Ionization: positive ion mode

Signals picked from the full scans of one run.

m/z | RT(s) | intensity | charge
101.505 | 729 | 1.2e1 | -
114.016 | 729 | 1.1e1 | -
102.084 | 729 | 5.5e0 | -
108.021 | 729 | 1.5e1 | -
454.335 | 729 | 1.1e1 | -
109.514 | 729 | 5.1e0 | -
141.957 | 730 | 7.8e1 | -
287.927 | 730 | 6.4e0 | -
112.518 | 731 | 3.7e1 | -
188.977 | 731 | 1.5e1 | -
139.991 | 731 | 4.7e1 | -
113.969 | 731 | 3.6e1 | -
415.311 | 732 | 4.1e1 | -
243.879 | 732 | 1.7e1 | -
410.337 | 732 | 1.3e1 | -
102.510 | 732 | 6.1e0 | -
115.962 | 732 | 1.6e1 | -
274.850 | 732 | 1.4e1 | -
445.312 | 733 | 6.0e1 | -
149.983 | 733 | 1.6e1 | -
149.945 | 733 | 1.5e1 | -
313.895 | 733 | 1.1e1 | -
166.953 | 733 | 9.1e0 | -
393.310 | 733 | 9.1e0 | -
223.993 | 734 | 7.2e1 | -
327.253 | 734 | 3.3e1 | -
547.359 | 734 | 5.2e0 | -
141.980 | 735 | 4.5e1 | -
128.948 | 735 | 1.9e1 | -
139.985 | 736 | 5.0e1 | -
130.009 | 736 | 9.1e0 | -
147.954 | 737 | 1.2e1 | -
140.992 | 738 | 3.0e1 | -
128.961 | 738 | 2.1e1 | -
141.016 | 738 | 1.5e1 | -
100.006 | 738 | 1.3e1 | -
179.001 | 739 | 1.4e1 | -
101.506 | 739 | 1.1e1 | -
100.013 | 739 | 2.2e1 | -
243.880 | 739 | 1.8e1 | -
110.519 | 739 | 1.2e1 | -
142.994 | 740 | 1.9e1 | -
153.979 | 740 | 1.9e1 | -
101.510 | 740 | 1.1e1 | -
225.000 | 741 | 1.3e1 | -
102.097 | 741 | 9.1e0 | -
241.886 | 742 | 4.9e1 | -
144.974 | 742 | 1.0e1 | -
253.905 | 742 | 8.8e0 | -
185.985 | 743 | 1.2e1 | -
113.968 | 743 | 4.2e1 | -
101.042 | 743 | 7.6e0 | -
143.963 | 744 | 6.4e1 | -
160.978 | 744 | 8.5e0 | -
139.990 | 745 | 6.3e1 | -
154.970 | 745 | 6.1e1 | -
151.983 | 745 | 1.9e1 | -
110.019 | 746 | 8.6e1 | -
149.976 | 746 | 2.0e1 | -
223.988 | 746 | 7.5e1 | -
100.511 | 747 | 5.6e1 | -
165.985 | 747 | 3.7e1 | -
156.975 | 747 | 1.8e1 | -
140.957 | 747 | 3.0e1 | -
282.931 | 747 | 1.9e1 | -
139.037 | 747 | 1.0e1 | -
130.964 | 748 | 2.3e1 | -
158.006 | 748 | 2.2e1 | -
113.017 | 748 | 4.5e1 | -
124.957 | 748 | 1.2e1 | -
109.521 | 748 | 7.1e0 | -
140.999 | 749 | 4.1e1 | -
181.990 | 749 | 1.3e1 | -
113.966 | 750 | 4.6e1 | -
128.951 | 750 | 2.2e1 | -
178.995 | 750 | 1.1e1 | -
102.025 | 751 | 1.3e1 | -
303.884 | 751 | 1.3e1 | -
171.985 | 751 | 1.3e1 | -
108.020 | 751 | 1.1e1 | -
195.997 | 752 | 4.3e1 | -
100.026 | 752 | 5.3e0 | -
143.962 | 753 | 5.4e1 | -
284.902 | 753 | 2.1e1 | -
301.137 | 753 | 1.5e1 | -
111.974 | 753 | 1.4e1 | -
101.016 | 753 | 7.1e0 | -
142.990 | 754 | 2.4e1 | -
126.974 | 755 | 2.1e1 | -
178.999 | 755 | 1.6e1 | -
110.522 | 755 | 1.6e1 | -
287.894 | 755 | 7.1e0 | -
158.006 | 756 | 1.8e1 | -
183.955 | 756 | 1.3e1 | -
141.959 | 756 | 7.5e1 | -
140.997 | 757 | 4.1e1 | -
429.326 | 758 | 3.7e1 | -
284.911 | 759 | 2.5e1 | -
137.966 | 760 | 1.4e1 | -
139.990 | 761 | 6.3e1 | -
140.992 | 762 | 4.8e1 | -
113.965 | 762 | 3.6e1 | -
101.515 | 762 | 1.0e1 | -
196.994 | 762 | 9.1e0 | -
129.043 | 762 | 7.1e0 | -
113.019 | 763 | 4.6e1 | -
119.053 | 763 | 6.1e0 | -
153.969 | 763 | 2.1e1 | -
128.948 | 763 | 1.3e1 | -
101.509 | 763 | 1.0e1 | -
137.985 | 763 | 8.1e0 | -
102.506 | 764 | 9.7e0 | -
291.884 | 764 | 7.1e0 | -
140.960 | 765 | 3.1e1 | -
190.991 | 765 | 1.1e1 | -
111.522 | 765 | 6.2e1 | -
306.918 | 765 | 6.9e0 | -
100.510 | 766 | 6.2e1 | -
110.521 | 766 | 2.0e1 | -
144.980 | 766 | 2.0e1 | -
115.963 | 766 | 1.5e1 | -
147.052 | 766 | 7.1e0 | -
149.992 | 768 | 1.7e1 | -
166.982 | 769 | 1.4e1 | -
139.986 | 769 | 5.6e1 | -
101.074 | 769 | 3.5e1 | -
183.960 | 769 | 1.9e1 | -
108.022 | 769 | 1.7e1 | -
119.013 | 769 | 8.5e0 | -
139.027 | 770 | 1.3e1 | -
100.016 | 770 | 1.7e1 | -
385.309 | 771 | 2.9e1 | -
284.910 | 771 | 3.6e1 | -
128.953 | 771 | 2.1e1 | -
178.993 | 772 | 1.6e1 | -
110.518 | 772 | 1.6e1 | -
114.014 | 772 | 1.0e1 | -
126.968 | 773 | 1.8e1 | -
154.973 | 773 | 8.5e1 | -
139.989 | 773 | 6.7e1 | -
129.050 | 774 | 9.1e0 | -
178.986 | 775 | 1.9e1 | -
112.962 | 775 | 9.1e0 | -
111.523 | 775 | 7.7e1 | -
113.512 | 775 | 8.1e0 | -
124.966 | 775 | 6.1e0 | -
140.955 | 776 | 2.4e1 | -
243.875 | 776 | 1.4e1 | -
101.514 | 776 | 8.0e0 | -
149.964 | 777 | 1.3e1 | -
109.019 | 777 | 1.0e1 | -
119.008 | 777 | 6.1e0 | -
101.065 | 777 | 3.0e1 | -
100.020 | 778 | 2.0e1 | -
128.946 | 778 | 1.6e1 | -
473.313 | 778 | 1.3e1 | -
155.962 | 779 | 1.6e1 | -
145.953 | 779 | 3.4e1 | -
245.884 | 780 | 1.5e1 | -
113.017 | 780 | 4.4e1 | -
165.983 | 780 | 4.1e1 | -
108.966 | 780 | 9.1e0 | -
130.967 | 781 | 2.2e1 | -
117.950 | 781 | 7.3e0 | -
141.001 | 781 | 4.1e1 | -
155.975 | 781 | 1.5e1 | -
114.010 | 782 | 9.1e0 | -
146.993 | 782 | 7.1e0 | -
126.973 | 782 | 1.9e1 | -
166.973 | 782 | 1.4e1 | -
139.995 | 783 | 5.9e1 | -
143.969 | 785 | 7.3e1 | -
112.519 | 785 | 4.3e1 | -
243.877 | 785 | 2.8e1 | -
181.984 | 785 | 6.4e0 | -
137.967 | 785 | 1.5e1 | -
100.016 | 785 | 1.5e1 | -
195.991 | 786 | 4.3e1 | -
156.983 | 786 | 1.7e1 | -
149.943 | 786 | 8.1e0 | -
146.977 | 787 | 1.0e1 | -
154.973 | 787 | 7.4e1 | -
241.890 | 788 | 4.9e1 | -
188.976 | 788 | 1.5e1 | -
129.033 | 789 | 4.1e0 | -
141.962 | 790 | 8.5e1 | -
166.964 | 790 | 1.6e1 | -
152.000 | 790 | 7.9e0 | -
113.017 | 791 | 4.4e1 | -
112.515 | 791 | 4.0e1 | -
284.918 | 792 | 2.7e1 | -
531.416 | 792 | 1.2e1 | -
101.505 | 792 | 9.1e0 | -
243.877 | 794 | 2.6e1 | -
142.989 | 794 | 2.1e1 | -
153.956 | 794 | 1.7e1 | -
139.021 | 794 | 1.6e1 | -
110.517 | 794 | 1.5e1 | -
102.029 | 794 | 1.4e1 | -
526.508 | 794 | 8.1e0 | -
